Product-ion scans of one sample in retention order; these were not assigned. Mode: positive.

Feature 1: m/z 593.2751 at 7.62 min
593.2770,999
533.2594,164
460.2209,95
191.0911,88
257.2346,72
534.2586,70
96.0884,62
177.0587,59
184.0726,59
449.2354,58
591.4210,58
503.3232,55
175.1042,52
283.2614,52

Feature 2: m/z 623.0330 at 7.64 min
540.0059,999
623.0306,831
558.0173,356
477.9902,309
393.9715,239
455.9874,220
475.9928,193
331.9542,178
413.9760,148
415.9732,140
351.9594,88
541.0080,83
395.9663,67
289.9406,54

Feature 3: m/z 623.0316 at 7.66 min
623.0314,999
540.0067,946
477.9882,421
558.0170,308
393.9685,287
475.9945,253
415.9731,201
455.9877,193
413.9774,177
331.9528,155
541.0079,116
289.9431,114
351.9595,106
457.9885,73

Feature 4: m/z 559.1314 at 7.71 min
559.1309,999
357.0689,120
301.0591,113
225.0536,79
223.0638,78
299.0623,70
227.0415,69
287.0074,69
226.0436,62
300.0627,62
285.0099,54
224.0636,53
356.0698,51
358.0686,50

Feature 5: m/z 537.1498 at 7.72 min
285.0098,999
355.0697,942
299.0616,809
225.0432,744
223.0636,640
356.0695,318
303.0201,247
286.0102,237
300.0629,200
357.0674,175
226.0435,163
267.0002,157
224.0642,129
287.0085,122

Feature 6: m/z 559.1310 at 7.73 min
559.1304,999
301.0589,181
225.0452,179
227.0395,128
223.0627,122
226.0452,111
357.0705,110
299.0623,108
286.0129,98
356.0703,90
287.0069,90
358.0708,85
224.0632,83
300.0639,77

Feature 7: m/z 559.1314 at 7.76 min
559.1307,999
357.0702,342
225.0607,254
299.0626,217
223.0650,197
288.0114,127
301.0607,123
227.0381,122
226.0552,115
227.0555,111
358.0656,101
285.0102,80
287.0059,69
151.0371,66

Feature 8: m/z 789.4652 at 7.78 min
184.0726,999
789.4649,616
198.9727,546
573.4846,271
574.4885,131
195.0006,107
185.0755,98
139.1484,74
617.5419,69
406.3307,56
513.2515,54
509.2276,49
199.9806,48
326.2171,48

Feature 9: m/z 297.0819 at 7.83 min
283.0302,999
266.9991,544
225.0424,327
284.0307,290
281.0505,220
285.0267,194
265.0197,186
267.9992,105
248.9864,76
268.9958,73
227.0229,64
226.0428,60
282.0529,42
266.0230,39

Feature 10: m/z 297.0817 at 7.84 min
283.0303,999
266.9990,477
225.0418,302
284.0297,206
267.9998,192
281.0518,169
265.0212,144
285.0254,98
226.0437,80
227.0236,60
266.0221,56
282.0522,48
268.9945,43
248.9859,32

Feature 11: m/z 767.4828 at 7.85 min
195.0025,999
184.0727,386
595.4690,119
573.4845,56
767.4830,48
596.4751,40
146.9821,39
574.4914,35
185.0762,27
176.9923,25
196.0076,23

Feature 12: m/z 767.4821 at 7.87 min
195.0028,999
184.0732,425
595.4684,124
573.4888,71
767.4805,67
596.4729,34
146.9823,30
574.4930,24
185.0769,22

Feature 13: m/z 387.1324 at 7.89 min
167.0551,999
299.0610,787
149.0443,277
283.0302,201
300.0608,140
281.0518,138
168.0567,116
225.0409,116
301.0559,91
147.0654,61
266.9983,42
284.0321,40
285.0267,33
169.0561,28

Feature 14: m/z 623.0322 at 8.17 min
623.0332,999
540.0062,985
477.9898,447
558.0170,343
475.9935,246
393.9680,220
331.9553,165
455.9874,159
413.9797,153
415.9705,129
541.0042,99
351.9621,96
457.9847,75
289.9454,63

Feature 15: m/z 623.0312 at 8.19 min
623.0327,999
540.0044,983
477.9883,423
558.0167,325
393.9693,256
475.9923,240
455.9846,229
413.9742,156
415.9748,137
289.9460,107
541.0052,105
331.9565,93
351.9627,88
457.9823,77

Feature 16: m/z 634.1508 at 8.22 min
634.1500,999
357.0668,161
358.0680,109
356.0707,82
301.0588,80
287.0078,69
223.0627,66
359.0648,65
300.0630,64
225.0581,59
299.0609,58
361.0249,55
355.0700,49
224.0640,48

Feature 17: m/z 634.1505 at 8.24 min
634.1523,999
357.0688,331
358.0672,256
287.0043,219
300.0632,211
167.0562,203
299.0651,167
361.0273,160
301.0576,156
223.0621,151
286.0141,144
224.0603,130
302.0590,127
356.0739,127

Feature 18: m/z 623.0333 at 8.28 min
623.0325,999
540.0063,900
477.9903,404
558.0154,355
393.9714,221
475.9901,199
455.9885,167
415.9760,141
331.9520,136
413.9801,121
541.0008,109
287.9472,78
353.9566,73
289.9457,61

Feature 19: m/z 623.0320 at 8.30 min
623.0323,999
540.0058,845
477.9881,374
558.0168,282
393.9712,220
475.9937,214
413.9785,186
415.9755,181
455.9866,176
331.9520,111
541.0092,103
351.9621,81
289.9426,81
457.9905,78

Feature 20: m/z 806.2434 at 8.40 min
413.2659,999
414.2693,336
301.1405,142
415.2701,77
184.0732,53
146.9798,41
302.1443,34
621.4878,27
355.0702,26
454.2966,22
167.0549,21

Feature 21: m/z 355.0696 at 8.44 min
285.0099,999
303.0205,380
266.9928,218
286.0184,140
268.9814,135
267.9949,91
269.9772,84
287.0209,75
104.1120,72
149.0697,69
304.0223,60
309.9964,55
216.1103,49
221.0233,49

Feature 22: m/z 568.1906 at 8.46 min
299.0622,999
237.0788,987
223.0635,370
355.0689,365
285.0102,336
225.0442,278
238.0789,265
167.0543,187
300.0644,165
281.0509,161
356.0698,122
359.0292,119
303.0215,97
301.0579,94

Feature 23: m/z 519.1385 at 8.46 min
299.0611,999
225.0428,532
167.0557,437
223.0634,201
300.0625,186
281.0520,144
344.9778,138
359.0272,102
239.0959,88
207.0331,70
227.0231,65
226.0448,64
345.9714,64
283.0293,61

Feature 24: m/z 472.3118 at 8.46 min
174.9722,999
194.9771,116
192.9837,114
171.0131,78
176.9742,78
175.9625,75
192.9595,74
259.0692,69
156.9595,66
469.3293,65
197.9909,54
216.0102,54
153.0898,51
198.9933,50

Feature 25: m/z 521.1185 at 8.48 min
299.0609,999
225.0437,896
223.0628,375
300.0606,294
167.0570,226
226.0419,166
344.9720,129
301.0608,120
227.0376,120
281.0479,117
224.0645,115
227.0265,110
418.9939,97
207.0328,88

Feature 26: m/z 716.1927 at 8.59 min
575.5034,999
262.2529,392
576.5065,383
516.4760,162
534.4867,144
601.5160,133
573.4882,129
263.2500,101
577.5081,77
535.4969,75
239.2359,72
517.4802,69
574.4907,69
599.5045,56

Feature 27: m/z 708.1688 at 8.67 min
708.1690,999
357.0672,242
361.0241,170
299.0603,142
358.0684,142
223.0638,140
301.0594,135
355.0674,120
356.0686,119
300.0625,107
362.0268,95
225.0498,79
285.0076,78
302.0588,75

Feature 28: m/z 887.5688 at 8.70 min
591.2601,999
609.2687,455
592.2635,390
608.2618,179
531.2382,161
610.2714,139
887.5698,121
549.2486,117
559.2346,94
869.5519,76
593.2698,70
532.2415,64
548.2361,54
870.5471,44

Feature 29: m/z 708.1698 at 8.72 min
708.1708,999
361.0265,235
357.0684,204
300.0664,183
225.0639,169
299.0711,160
356.0731,160
301.0616,150
167.0558,142
495.2551,141
223.0585,131
224.0621,120
362.0211,120
359.0547,113

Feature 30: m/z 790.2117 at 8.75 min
573.4870,999
313.2344,746
184.0718,717
167.0547,569
335.2595,488
575.5010,470
574.4885,299
198.9724,257
787.6001,255
401.2114,245
681.3817,237
201.1091,221
239.0948,194
185.0703,181

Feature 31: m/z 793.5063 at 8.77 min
793.5060,999
575.5053,307
573.4902,193
335.2566,187
184.0758,140
313.2686,131
574.4875,104
519.2841,77
576.5046,59
223.0632,56
371.0949,46
198.9742,45
167.0592,44
355.0643,40

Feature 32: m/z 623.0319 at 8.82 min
540.0059,999
623.0314,876
477.9885,404
558.0171,336
393.9693,289
455.9858,240
475.9914,221
413.9772,161
331.9531,158
415.9733,156
541.0092,108
289.9438,89
351.9612,89
287.9476,67

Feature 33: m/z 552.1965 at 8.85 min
299.0613,999
225.0433,781
223.0638,749
355.0685,671
285.0098,564
300.0618,295
550.6305,243
359.0292,240
239.0947,234
356.0706,206
286.0093,171
226.0430,164
303.0207,150
357.0688,137

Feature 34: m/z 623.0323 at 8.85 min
540.0065,999
623.0313,846
477.9882,387
558.0162,349
393.9703,261
475.9928,207
455.9869,202
415.9724,146
351.9601,123
541.0106,118
413.9727,110
331.9552,84
289.9424,67
373.9606,52

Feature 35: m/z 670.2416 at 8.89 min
167.0559,999
239.0946,973
355.0690,569
418.9960,564
299.0621,549
225.0417,405
359.0309,386
575.5040,314
285.0104,299
149.0451,295
168.0565,280
237.0799,261
419.9971,226
240.0960,182

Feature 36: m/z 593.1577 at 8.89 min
299.0615,999
355.0696,679
285.0096,638
239.0947,420
225.0432,407
167.0560,305
223.0641,278
418.9949,227
303.0209,208
356.0699,192
300.0624,186
286.0130,141
240.0952,114
344.9763,109

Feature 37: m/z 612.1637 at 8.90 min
299.0609,999
223.0635,702
225.0427,613
355.0701,480
300.0624,250
285.0098,181
224.0650,160
356.0714,142
301.0597,131
226.0422,121
281.0504,121
357.0655,89
297.0824,65
227.0417,61

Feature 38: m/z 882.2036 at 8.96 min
167.0565,999
594.9386,755
591.2674,445
608.9842,431
239.0971,395
683.0075,266
609.9936,253
684.0107,243
670.9556,236
609.2734,234
149.0437,230
597.9290,227
225.0412,210
668.9460,209

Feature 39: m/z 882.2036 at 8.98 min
167.0542,999
594.9413,487
608.9882,347
683.0057,313
596.9329,248
478.9615,225
239.0969,206
684.0050,203
418.9944,191
610.9905,190
595.9319,182
240.0986,181
612.9496,162
609.9885,145

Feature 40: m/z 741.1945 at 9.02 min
299.0613,999
359.0282,512
167.0552,350
239.0948,298
300.0620,231
415.0362,216
225.0427,215
281.0509,193
355.0698,167
149.0446,159
344.9763,159
360.0286,156
301.0597,129
341.0179,108

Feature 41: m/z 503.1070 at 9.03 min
299.0603,999
300.0645,385
167.0517,294
344.9764,194
149.0429,168
281.0474,137
283.0329,136
239.0927,124
301.0522,92
326.9581,90
345.9810,77
165.0909,72
324.0616,70
282.0487,67

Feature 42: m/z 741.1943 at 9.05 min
299.0613,999
359.0278,539
167.0551,436
239.0946,350
300.0623,262
225.0425,216
415.0363,184
360.0287,160
344.9760,158
355.0695,153
301.0594,128
281.0508,118
149.0447,115
285.0093,103

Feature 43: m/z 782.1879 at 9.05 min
782.1870,999
184.0722,374
357.0664,275
301.0593,240
355.0702,217
356.0712,205
299.0626,202
361.0254,155
359.0260,145
300.0612,141
358.0682,118
223.0630,112
285.0119,108
359.0649,95

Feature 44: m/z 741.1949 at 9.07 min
299.0615,999
359.0270,640
167.0542,439
239.0946,376
225.0435,309
300.0620,281
344.9754,239
415.0358,213
355.0697,182
149.0456,124
360.0264,124
240.0938,112
281.0494,111
301.0628,104

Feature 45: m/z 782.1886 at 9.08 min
184.0723,999
357.0692,277
782.1849,245
356.0685,207
355.0729,153
358.0658,149
361.0248,146
301.0573,141
359.0302,128
225.0394,92
299.0604,90
360.0283,83
303.0223,82
373.0969,71

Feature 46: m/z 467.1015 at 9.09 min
467.1010,999
361.0208,50
169.0552,40
168.0565,26
228.0377,24
301.0630,24
257.1116,23
123.1190,22
309.2025,21
111.0777,19
362.0222,18
206.1299,18
327.9880,18
185.1482,17

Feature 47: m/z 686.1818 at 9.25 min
299.0614,999
355.0697,844
223.0637,810
225.0431,524
300.0632,232
356.0704,227
285.0102,219
359.0289,213
224.0645,143
301.0603,142
429.0892,136
357.0682,129
297.0831,110
281.0508,110

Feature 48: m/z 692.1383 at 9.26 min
692.1392,999
223.0637,135
357.0676,123
301.0597,117
299.0617,102
356.0694,96
300.0610,94
225.0610,86
225.0429,82
358.0688,76
224.0643,74
575.4995,73
355.0680,65
227.0396,52

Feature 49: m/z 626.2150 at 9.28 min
299.0617,999
355.0703,913
223.0636,753
285.0092,585
225.0433,559
359.0300,428
356.0711,286
300.0620,273
357.0695,177
167.0552,170
224.0648,154
303.0198,148
286.0110,137
371.1016,137

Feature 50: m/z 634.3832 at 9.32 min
252.9497,999
234.9383,180
253.9495,142
276.9848,129
254.9461,110
235.9383,33
319.0295,28
294.9958,24

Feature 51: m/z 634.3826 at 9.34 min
252.9496,999
234.9393,160
253.9496,153
276.9868,143
254.9475,113
319.0318,28
235.9371,26
257.9543,24
236.9363,23
294.9967,20

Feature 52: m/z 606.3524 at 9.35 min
252.9506,999
234.9402,161
253.9553,146
254.9495,95
167.0518,78
223.1304,65
276.9818,64
132.0878,59
307.0978,59
298.0465,55
310.3051,55
225.1665,54
604.4344,53
538.4435,50

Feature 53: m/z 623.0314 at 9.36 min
540.0053,999
623.0333,858
477.9885,508
558.0167,429
393.9686,247
475.9915,231
413.9759,216
455.9890,175
287.9454,153
415.9759,142
351.9545,121
541.0082,99
395.9612,85
331.9510,83

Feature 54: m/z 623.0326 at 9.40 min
540.0038,999
623.0317,887
477.9830,362
558.0165,342
393.9695,212
475.9958,184
351.9577,146
455.9901,141
331.9508,133
415.9699,118
541.0052,109
457.9865,101
413.9770,90
478.9878,67

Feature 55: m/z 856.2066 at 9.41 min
856.2065,999
357.0678,272
355.0696,234
356.0700,192
299.0622,126
361.0264,122
358.0674,108
359.0280,93
301.0604,92
360.0296,82
373.0989,81
223.0633,74
300.0625,73
431.0860,69

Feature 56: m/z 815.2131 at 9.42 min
355.0694,999
299.0615,804
239.0948,631
167.0552,404
359.0277,364
356.0700,317
285.0093,307
225.0428,255
300.0618,218
357.0680,190
415.0359,168
344.9764,132
240.0955,130
360.0293,113

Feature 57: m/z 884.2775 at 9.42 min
357.0659,999
355.0701,932
356.0677,760
360.0283,519
361.0266,519
359.0286,483
301.0615,395
300.0605,359
224.0660,346
358.0669,343
299.0565,327
372.0988,321
373.0985,296
223.0661,294

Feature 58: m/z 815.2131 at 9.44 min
355.0695,999
299.0609,924
239.0942,786
167.0551,449
359.0285,425
285.0090,337
356.0704,336
225.0425,315
300.0614,261
415.0376,204
357.0677,175
240.0948,152
360.0267,141
418.9956,137

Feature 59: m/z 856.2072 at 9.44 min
856.2044,999
357.0680,367
355.0685,299
356.0701,271
299.0618,185
358.0665,162
361.0256,159
301.0592,142
359.0284,139
300.0627,120
285.0097,114
360.0263,112
431.0862,108
372.1023,102

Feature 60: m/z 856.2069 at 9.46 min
856.2026,999
357.0687,433
356.0723,354
355.0694,316
299.0630,296
300.0615,233
301.0577,222
360.0296,202
223.0645,182
225.0466,160
361.0213,150
285.0130,142
358.0680,127
373.0986,119

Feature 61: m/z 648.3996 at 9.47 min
252.9497,999
234.9390,195
253.9499,160
254.9503,103
276.9832,40
290.9963,38
235.9386,32
333.0506,24
236.9369,22

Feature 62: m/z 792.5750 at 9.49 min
575.5015,999
198.9723,415
576.5067,401
313.2718,188
573.4861,144
239.2343,123
263.2367,87
577.5130,77
337.2708,72
574.4935,62
338.2782,56
790.4571,52
107.0882,46
437.2122,45

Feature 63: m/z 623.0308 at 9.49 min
540.0052,999
623.0296,848
252.9495,761
477.9883,467
558.0141,288
475.9915,258
393.9764,186
413.9759,181
415.9778,167
289.9446,140
234.9344,129
254.9426,125
541.0045,120
371.9789,106

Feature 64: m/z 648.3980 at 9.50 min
252.9498,999
253.9505,167
234.9402,119
254.9501,100
235.9378,55
291.0038,43
319.0317,23
95.0849,22
276.9844,22
359.0449,21
434.3047,21
216.9291,20

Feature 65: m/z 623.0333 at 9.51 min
540.0064,999
623.0314,828
477.9865,414
558.0119,337
455.9845,252
393.9696,243
475.9959,181
415.9701,127
351.9583,117
413.9798,113
331.9500,88
245.9385,79
309.9508,67
267.9469,60

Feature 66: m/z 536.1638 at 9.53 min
299.0611,999
167.0549,413
300.0617,247
344.9757,209
415.0365,143
281.0510,125
239.0949,124
301.0596,109
225.0428,100
149.0444,100
359.0273,93
168.0560,57
345.9754,50
223.0638,48

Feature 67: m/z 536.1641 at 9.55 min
299.0613,999
167.0550,384
300.0614,239
344.9756,195
281.0509,134
415.0367,131
239.0944,117
301.0589,108
359.0266,103
149.0452,96
225.0430,87
345.9753,64
223.0629,55
416.0381,46

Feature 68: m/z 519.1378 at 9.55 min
299.0612,999
167.0554,447
344.9753,255
300.0628,232
239.0941,143
225.0425,124
281.0519,116
301.0608,109
283.0314,96
149.0444,93
359.0269,91
345.9746,64
223.0637,48
346.9729,47

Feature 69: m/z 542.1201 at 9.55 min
542.1199,999
301.0614,70
300.0640,53
302.0584,45
303.0555,31
167.0563,29
299.0603,23
347.9727,18
346.9742,14
169.0526,13
226.0531,12
239.0949,12
361.0256,11
348.9715,10

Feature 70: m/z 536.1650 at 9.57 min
299.0613,999
167.0551,434
300.0624,294
344.9771,219
281.0517,157
239.0945,140
301.0604,137
415.0365,135
359.0286,111
225.0423,105
149.0448,100
345.9778,68
168.0561,67
223.0638,67

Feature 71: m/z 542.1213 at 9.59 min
542.1212,999
301.0581,98
302.0616,78
169.0506,44
299.0629,44
300.0625,38
168.0547,30
347.9753,28
303.0584,19
418.0336,19
241.0910,18
227.0455,17
167.0577,17
226.0449,16

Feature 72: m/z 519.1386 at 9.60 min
299.0617,999
167.0560,510
344.9773,296
300.0622,286
281.0500,166
225.0414,131
239.0960,122
301.0578,115
359.0309,108
345.9742,99
168.0564,93
283.0353,82
346.9739,52
149.0467,47

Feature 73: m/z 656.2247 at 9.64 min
237.0782,999
238.0799,157
239.0771,115
165.0901,85
257.2567,57
281.0623,50
193.1972,49
255.0925,45
223.0617,45
99.0819,44
418.9807,43
256.0804,43
95.0846,41
231.2227,40

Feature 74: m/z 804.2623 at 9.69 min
239.0946,999
167.0548,811
225.0407,321
299.0576,259
359.0253,257
355.0734,222
476.0041,178
415.0411,168
563.0741,162
475.0056,159
419.0022,158
285.0129,152
477.0037,123
240.1009,122

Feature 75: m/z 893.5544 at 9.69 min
539.2405,999
540.2454,397
615.2558,215
893.5528,158
541.2476,75
616.2579,74
614.2585,33
583.2299,21

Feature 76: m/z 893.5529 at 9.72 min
539.2408,999
540.2452,367
615.2579,174
893.5547,134
616.2625,63
541.2471,45
583.2300,30

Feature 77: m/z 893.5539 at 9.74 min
539.2415,999
540.2458,347
615.2568,189
893.5579,142
541.2443,59
616.2612,49
583.2310,32
614.2506,27
538.2392,21

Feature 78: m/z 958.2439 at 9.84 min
167.0564,999
239.0945,667
608.9904,455
609.9882,426
355.0703,420
803.1249,418
299.0628,394
610.9854,388
357.0718,378
715.0505,370
802.1309,351
356.0713,328
594.9351,298
714.0534,295

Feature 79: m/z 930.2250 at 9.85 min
930.2253,999
355.0703,692
357.0684,552
356.0709,488
299.0623,340
359.0283,285
361.0260,266
373.0968,240
431.0863,239
371.1017,227
358.0682,219
360.0293,206
372.1013,204
223.0637,183

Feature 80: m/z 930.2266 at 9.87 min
930.2254,999
355.0701,606
357.0680,574
356.0704,464
299.0620,313
359.0282,297
361.0266,261
373.0966,241
431.0860,201
358.0681,199
371.1018,190
360.0296,189
301.0587,177
372.1023,166

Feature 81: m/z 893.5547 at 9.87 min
539.2416,999
540.2434,341
615.2560,180
893.5513,135
359.0287,129
355.0702,112
299.0623,91
225.0422,73
239.0946,69
616.2586,69
167.0545,69
360.0284,66
357.0664,62
541.2481,56

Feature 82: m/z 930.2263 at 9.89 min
930.2258,999
355.0705,857
357.0677,753
356.0704,723
359.0293,524
299.0621,519
361.0267,385
431.0882,335
300.0614,276
285.0103,255
301.0605,242
358.0646,227
373.0977,213
371.0996,209

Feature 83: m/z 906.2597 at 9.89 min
355.0699,999
239.0953,881
429.0885,743
359.0271,635
299.0612,608
225.0434,408
356.0679,258
167.0551,253
430.0864,200
431.0895,198
360.0274,184
357.0665,163
300.0611,160
361.0255,159

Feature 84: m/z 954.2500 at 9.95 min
239.0958,999
167.0544,939
299.0575,627
359.0265,437
357.0717,403
356.0689,389
429.0936,333
534.9725,291
361.0270,277
608.9872,273
225.0427,265
355.0698,265
418.9931,237
668.9577,217

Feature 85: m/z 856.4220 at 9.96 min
372.8832,999
414.9310,692
390.8959,510
396.9196,468
456.9712,454
374.8784,215
440.9697,195
499.0257,184
438.9705,182
415.9300,170
397.9124,168
373.8831,164
457.9784,158
458.9760,152

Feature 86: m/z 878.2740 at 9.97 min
167.0561,999
239.0920,733
478.9611,406
475.0042,401
637.0986,364
549.0220,363
299.0602,290
240.0925,273
550.0272,231
638.0973,231
168.0576,218
359.0326,216
149.0438,206
147.0641,203

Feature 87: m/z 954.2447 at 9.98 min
239.0955,999
167.0542,645
299.0614,406
355.0695,360
225.0424,288
359.0290,281
429.0883,277
135.0226,244
356.0683,243
300.0581,209
608.9894,202
240.0999,191
418.9940,185
475.0108,185

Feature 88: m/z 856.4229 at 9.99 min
390.8911,999
239.0957,858
372.8837,734
551.0262,701
361.0222,513
476.9966,496
462.9506,476
283.0214,426
396.9213,402
480.9445,402
438.9680,389
203.0531,372
553.0141,372
791.4756,369

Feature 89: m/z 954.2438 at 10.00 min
167.0559,999
239.0952,913
594.9352,333
299.0609,324
240.0958,269
682.9979,242
608.9864,230
225.0466,207
359.0226,197
355.0656,196
356.0709,183
534.9706,181
595.9360,180
609.9947,173

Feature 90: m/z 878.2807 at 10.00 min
239.0937,999
167.0541,810
299.0588,485
225.0414,372
478.9625,357
240.0945,356
549.0193,345
359.0320,341
415.0354,325
149.0474,217
637.0960,209
460.9617,183
475.0024,153
221.0826,149

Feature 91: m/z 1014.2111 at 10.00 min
789.0558,999
791.0458,972
790.0547,712
773.0239,598
668.9539,555
774.0208,435
669.9537,385
742.9727,379
743.9652,366
792.0491,353
684.9547,338
167.0521,275
670.9503,275
793.0461,275

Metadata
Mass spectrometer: maXis
Sample: run type: blank; method: C18 reversed phase LC, maXis Q-TOF, ESI positive
Dataset: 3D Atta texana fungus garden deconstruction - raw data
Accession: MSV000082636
